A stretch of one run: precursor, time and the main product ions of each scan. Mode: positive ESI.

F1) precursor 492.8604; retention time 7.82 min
above 50% of base peak: 115.106	135.118	140.079	155.093	166.061	173.149	183.034	253.190	271.181	275.191	307.171	311.224	378.222	389.254	389.299	485.343	491.338
15-50%: 177.129	235.130	365.180	387.287

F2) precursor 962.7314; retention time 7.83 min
above 50% of base peak: 173.153	962.731
15-50%: 115.112	117.091	174.158	231.195
below 15%: 106.965	115.072	116.119	159.148	173.212	175.135	175.157	184.077	193.119	199.115	233.174	285.189	295.221	309.292	336.918	347.283	365.289	464.385	521.379	958.601	959.603	960.557

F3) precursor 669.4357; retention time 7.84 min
above 50% of base peak: 283.263	284.263	309.279
15-50%: 89.060	133.086	177.113	184.072	221.139	281.250	310.279	331.164	499.297	666.445	666.597	667.447
below 15%: 109.097	122.064	157.161	188.108	227.123	232.128	308.989	311.297	421.239	485.332	499.374	516.352	669.444

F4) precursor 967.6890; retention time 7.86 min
above 50% of base peak: 967.688
below 15%: 115.114	117.089	119.047	133.089	166.092	169.163	173.153	174.158	208.105	221.145	227.176	232.177	233.173	253.212	283.253	303.129	311.279	311.304	349.197	402.160	443.255	523.383	785.517	912.463	965.506	965.585	965.630

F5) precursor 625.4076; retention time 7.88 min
above 50% of base peak: 622.029
15-50%: 623.030
below 15%: 89.059	133.088	177.112	333.187	377.214	393.972	421.241	475.993	477.993	481.266	525.290	540.003	558.018	623.418

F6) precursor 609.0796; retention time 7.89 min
above 50% of base peak: 89.059	133.086	177.113	377.213
15-50%: 117.090	221.140	333.191	421.246	471.326	569.315	607.410
below 15%: 188.105	287.148	375.199	413.289	437.235	459.302

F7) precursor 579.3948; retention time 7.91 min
above 50% of base peak: 133.086	177.112	377.212
15-50%: 89.059	144.077	166.092	178.117	199.094	221.140	239.146	283.173	289.161	333.190	419.224	420.227	421.239	499.358	507.272	543.382	569.311

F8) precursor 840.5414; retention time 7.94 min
above 50% of base peak: 840.540
below 15%: 89.059	117.094	131.072	133.086	144.079	166.089	175.095	177.112	188.102	221.138	243.122	283.176	331.175	333.187	375.195	377.215	419.221	421.243	423.311	437.322	441.308	463.255	499.366	569.306	833.463	838.068	838.560

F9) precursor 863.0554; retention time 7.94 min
above 50% of base peak: 863.056
15-50%: 89.061	860.562	861.549
below 15%: 133.088	137.132	140.041	147.051	175.099	227.134	239.147	245.137	267.162	283.170	337.763	419.217	423.309	424.304	459.326	461.317	463.342	465.333	466.327	515.349	796.549	818.528	819.029	859.577

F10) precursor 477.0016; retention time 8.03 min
above 50% of base peak: 89.059	98.071	133.088	135.120	141.056	144.076	175.101	177.112	189.092	199.099	233.112	308.115	419.220	427.292	437.227	457.320	472.760	475.334
15-50%: 86.103	91.079	129.118	157.098

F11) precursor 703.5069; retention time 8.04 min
above 50% of base peak: 133.086	177.112
15-50%: 89.060	221.139	283.176	333.190	377.217	421.239
below 15%: 102.066	111.119	117.091	131.070	144.077	166.090	175.096	195.123	265.165	289.163	413.285	427.304	443.294	463.253	469.352	485.341	499.356	557.402	657.362	701.395

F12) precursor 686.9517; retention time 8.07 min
above 50% of base peak: 686.951
below 15%: 89.060	133.086	134.090	144.076	166.091	177.113	188.105	221.137	227.129	283.175	333.189	377.214	378.217	413.219	421.240	481.354	483.365	657.370

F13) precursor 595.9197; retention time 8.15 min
above 50% of base peak: 133.086	177.112
15-50%: 89.059	178.116	333.191	377.215	421.242
below 15%: 117.091	188.108	199.090	210.115	221.139	239.150	283.172	287.148	419.228	441.317	455.337	463.255	465.266	483.360	485.346	513.386	525.291	569.312

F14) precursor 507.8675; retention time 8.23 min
above 50% of base peak: 89.060	133.086	177.113	333.189	481.262
15-50%: 111.040	117.092	134.089	178.117	221.138	283.174	377.213	378.216	419.222	420.225	421.237	427.305	437.237	443.307	455.337	471.328	499.359

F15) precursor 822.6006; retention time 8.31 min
above 50% of base peak: 822.599
below 15%: 119.088	145.123	171.200	179.117	184.070	193.121	194.127	227.127	283.263	309.070	311.294	329.162	353.269	378.339	405.117	408.773	409.280	413.275	533.375	694.473	716.666	818.550	818.644	819.198	819.553	820.474	820.553

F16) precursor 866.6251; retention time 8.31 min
above 50% of base peak: 866.624
15-50%: 145.106	173.105	177.109	239.163	275.002	283.264	477.355	478.366	841.284	863.546	864.563
below 15%: 97.064	128.095	139.112	199.166	229.120	266.213	278.181	321.224	337.193	386.223	399.063	401.222	403.203	413.263	437.951	864.190

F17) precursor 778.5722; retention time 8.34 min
above 50% of base peak: 778.573
below 15%: 113.062	133.090	145.102	164.114	165.082	175.132	177.105	236.133	251.160	265.103	291.177	295.176	315.199	380.324	406.304	406.352	433.340	521.390	591.494	619.441	621.472	711.897	750.040	754.032	775.522	776.483	776.533

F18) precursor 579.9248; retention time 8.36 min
above 50% of base peak: 173.154	577.407
15-50%: 115.111	117.092	174.159	231.198	233.175	281.173	311.217	312.227	369.261	371.239	387.271	427.302	429.283	447.296	487.323	503.358	543.392	561.401	563.375	578.401

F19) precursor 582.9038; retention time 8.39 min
above 50% of base peak: 582.903
below 15%: 123.118	133.103	173.156	183.105	195.102	209.083	229.114	293.176	311.220	369.268	371.237	387.269	389.254	445.306	447.294	543.382	563.374	564.380	580.551	581.190

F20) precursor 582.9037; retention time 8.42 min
above 50% of base peak: 582.905
below 15%: 115.110	125.084	128.082	129.054	137.060	142.082	142.941	145.103	159.137	160.103	167.104	181.086	184.100	195.104	219.139	229.156	239.169	253.080	264.173	274.153	280.141	293.167	303.958	377.231	429.275	549.411	558.011

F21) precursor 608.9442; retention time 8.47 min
above 50% of base peak: 173.156	175.128
15-50%: 97.066	101.066	115.111	117.092	167.105	171.140	174.155	183.104	216.165	295.190	331.212	369.258	371.236	387.281	395.368	445.318	446.332	485.350	606.452

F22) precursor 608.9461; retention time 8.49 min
above 50% of base peak: 115.112	173.154
15-50%: 101.071	117.092	171.140	175.132	231.195	233.178	311.220	370.265	371.241	427.304	429.286	447.290	487.331	503.357	601.419
below 15%: 157.118	159.142	174.156	201.166	255.157	387.223	389.245	428.302

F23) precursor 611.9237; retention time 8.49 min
above 50% of base peak: 611.925
below 15%: 115.111	121.098	171.118	171.138	173.153	183.101	231.196	273.161	275.163	311.219	333.164	371.242	385.253	389.257	411.364	427.359	429.284	430.283	445.318	447.292	563.374	609.429

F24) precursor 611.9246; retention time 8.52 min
above 50% of base peak: 611.924
below 15%: 107.087	115.112	117.091	171.139	173.155	175.135	231.197	312.217	333.189	371.243	372.249	387.268	388.268	412.363	427.307	429.273	437.361	445.310	485.347	487.322	503.352	535.332	601.432

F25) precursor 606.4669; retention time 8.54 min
above 50% of base peak: 115.112	173.155	429.285
15-50%: 97.099	101.062	115.077	117.091	118.096	159.141	174.158	175.136	189.154	231.196	273.159	333.167	369.262	427.246	445.313	447.294	485.347	487.330	505.371	563.373	603.421	604.425
below 15%: 233.171	255.161	601.427

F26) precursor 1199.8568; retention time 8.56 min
above 50% of base peak: 1199.857
below 15%: 117.091	144.098	173.154	174.154	175.133	231.188	253.872	284.820	380.188	389.183	411.357	439.189	507.173	561.417	562.405	601.440	604.863	631.423	648.442	687.481	764.457	767.466	771.499	851.590	890.496	1195.697	1196.905

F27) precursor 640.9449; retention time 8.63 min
above 50% of base peak: 640.946
below 15%: 115.111	117.092	173.154	231.197	255.233	283.264	293.171	317.170	359.179	371.246	385.249	387.267	427.305	428.305	445.307	446.320	487.318	543.377	621.425	637.440

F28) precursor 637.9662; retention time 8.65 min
above 50% of base peak: 173.154
15-50%: 115.112	117.091	231.196	233.174	311.218	313.198	371.238	429.283	445.314	635.447
below 15%: 174.157	175.134	209.078	211.094	369.260	387.271	427.299	447.297	487.326	503.358	543.389	563.381	621.420	636.458

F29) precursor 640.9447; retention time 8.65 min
above 50% of base peak: 640.946
below 15%: 115.111	116.115	117.091	159.149	173.153	174.158	185.139	312.221	369.261	371.241	389.251	427.295	429.283	430.283	485.345	621.420	638.466

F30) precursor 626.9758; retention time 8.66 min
above 50% of base peak: 115.112	117.091	173.154
15-50%: 175.129	197.113	231.198	233.175	283.261	311.224	371.240	429.281	445.317	485.355	487.320	624.029	625.448
below 15%: 98.057	135.116	243.136	291.168	345.208	369.264	387.283	428.302	479.996	499.368	503.357	543.387

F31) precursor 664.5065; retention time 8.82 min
above 50% of base peak: 173.154
15-50%: 115.111	117.091	174.157	175.133	231.196	233.175	283.263	309.280	369.261	661.462	662.465
below 15%: 171.137	199.169	214.155	232.201	299.061	310.280	311.219	371.241	372.245	387.272	427.299	429.283	445.315	485.342	487.323	503.356

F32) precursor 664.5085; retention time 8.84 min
above 50% of base peak: 173.154
15-50%: 115.111	117.092	231.197	283.262	309.278	311.218	429.283
below 15%: 101.095	118.095	174.156	175.135	232.199	233.174	234.180	289.240	291.219	371.241	387.272	427.308	445.313	485.347	487.330	505.336	601.423	621.421	661.464	662.464

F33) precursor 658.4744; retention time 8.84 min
above 50% of base peak: 173.154
15-50%: 97.066	115.113	117.091	118.093	311.217	369.258	371.237	399.217	401.228	411.359	412.356	429.284	430.287	485.338	487.322	655.458	656.485
below 15%: 109.097	184.885	231.193	233.179	255.157	313.198	387.274	401.183	543.380	619.434

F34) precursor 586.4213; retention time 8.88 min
above 50% of base peak: 397.345	411.363
15-50%: 301.139	303.158	317.170	319.183	398.349	412.367
below 15%: 117.090	161.127	163.110	173.131	177.158	189.166	194.089	229.111	293.208	313.207	315.159	316.161	327.195	329.204	413.367	554.371	555.385	563.415	584.447	586.430

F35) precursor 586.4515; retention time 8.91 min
above 50% of base peak: 411.362
15-50%: 412.365
below 15%: 81.071	95.085	97.099	107.087	135.117	137.133	147.116	301.142	303.156	319.192	329.209	330.216	393.351	397.344	413.370

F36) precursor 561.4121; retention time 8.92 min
above 50% of base peak: 561.412
15-50%: 559.387	559.516	559.879
below 15%: 109.099	137.139	155.105	163.146	171.141	212.122	219.206	227.194	249.113	255.130	261.140	262.146	275.128	275.158	275.193	277.131	287.140	310.309	317.870	399.337	471.224	491.271	501.395	516.305

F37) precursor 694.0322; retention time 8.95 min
above 50% of base peak: 173.154	309.279
15-50%: 115.112	117.091	231.196	310.281	311.294	429.284
below 15%: 174.155	175.133	233.119	233.176	311.218	313.196	369.262	371.239	427.301	430.283	445.313	485.346	545.366	601.425	691.477	691.512

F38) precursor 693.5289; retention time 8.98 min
above 50% of base peak: 173.153	309.280
15-50%: 115.111	117.091	231.195	310.282	311.293
below 15%: 115.076	174.156	175.134	185.134	232.198	233.174	289.238	311.220	369.262	371.242	372.248	387.273	427.305	429.284	445.316	487.328	545.358	617.429	677.477	679.465	691.510

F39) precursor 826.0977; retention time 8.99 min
above 50% of base peak: 283.263
15-50%: 284.266	311.294	822.256	822.906	823.572
below 15%: 80.054	234.187	291.156	377.213	378.230	415.203	419.209	421.237	445.288	454.320	499.323	535.433	645.469	679.505	723.982	757.516	761.571	764.215	807.534	822.585	822.650	823.217

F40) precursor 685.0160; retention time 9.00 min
above 50% of base peak: 401.230
15-50%: 115.112	173.152	231.195	429.266	683.477
below 15%: 101.094	117.091	118.096	155.105	174.157	175.133	233.172	291.217	311.215	369.256	372.237	387.270	401.173	402.233	403.232	417.225	427.308	445.320	485.345	545.361	617.421	660.461

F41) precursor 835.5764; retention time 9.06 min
above 50% of base peak: 171.138
below 15%: 115.113	117.090	127.112	172.141	175.130	177.113	215.161	221.136	259.191	333.185	643.429	832.591	833.096	833.588	835.571

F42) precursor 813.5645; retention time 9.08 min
above 50% of base peak: 171.138
15-50%: 172.143
below 15%: 87.043	89.063	117.091	133.087	173.154	177.113	215.164	221.138	231.196	289.157	313.163	421.238	643.421	810.579	813.563

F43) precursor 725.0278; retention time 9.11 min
above 50% of base peak: 173.154
15-50%: 115.112	117.091	174.156	175.133	199.168	231.196	233.176	289.241	291.218	311.218	369.260	429.282	487.323
below 15%: 115.074	158.964	214.154	232.201	255.157	262.252	333.188	371.239	427.303	430.290	445.315	485.343	543.389	659.466

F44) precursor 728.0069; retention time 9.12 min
above 50% of base peak: 728.008
below 15%: 115.113	117.090	173.154	174.160	185.134	199.170	231.196	251.186	255.150	289.241	311.226	369.262	370.266	371.244	385.252	387.273	427.302	429.283	430.285	445.311	487.325	521.383	546.379

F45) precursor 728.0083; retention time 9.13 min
above 50% of base peak: 728.008
below 15%: 115.112	116.116	117.090	171.139	173.154	185.133	214.155	231.196	233.172	289.237	311.217	369.264	371.238	387.266	427.300	429.285	485.344	487.322	545.362	563.384	679.460	717.501	725.526

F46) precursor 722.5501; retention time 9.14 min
above 50% of base peak: 173.153
15-50%: 115.112	117.091	171.139	175.133	231.197	233.176	369.262
below 15%: 174.157	214.154	232.198	255.159	289.240	291.225	311.221	347.282	370.259	371.238	387.272	427.299	429.281	445.310	487.323	543.388	545.365	561.400	601.427	719.499

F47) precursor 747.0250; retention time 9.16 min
above 50% of base peak: 171.138
below 15%: 133.087	172.142	303.214	333.188	745.175	745.520

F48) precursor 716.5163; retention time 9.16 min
above 50% of base peak: 173.155
15-50%: 115.077	115.112	117.091	231.195	307.265	309.280	311.223	313.194	371.247	415.208	427.303	543.387	645.448	646.450	714.491	716.515
below 15%: 171.136	173.118	174.159	233.175	243.166	429.278	430.284	488.322	544.386	545.364	714.537

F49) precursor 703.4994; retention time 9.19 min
above 50% of base peak: 171.138
15-50%: 417.225	701.497
below 15%: 133.087	172.142	177.113	303.214	309.279	333.191	377.211	418.227	419.238

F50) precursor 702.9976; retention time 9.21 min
above 50% of base peak: 171.138
below 15%: 133.086	172.142	417.226	701.495

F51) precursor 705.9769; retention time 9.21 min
above 50% of base peak: 171.138	705.976
15-50%: 172.141	309.278	311.295	703.510
below 15%: 89.060	123.046	227.198	295.156	310.284	333.188	377.221	378.217	379.244	419.238	421.250	487.329	702.490

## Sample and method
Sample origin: Homo sapiens
Acquired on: maXis
This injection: side: Right; clinical group: transplant recipients, chronic illness; time: lab visit; method: reverse phase C18, ESI positive, maXis Impact HD; extract: methanol 100%; material: face skin swab; treatment: immunosuppressant therapy after organ transplant
Title: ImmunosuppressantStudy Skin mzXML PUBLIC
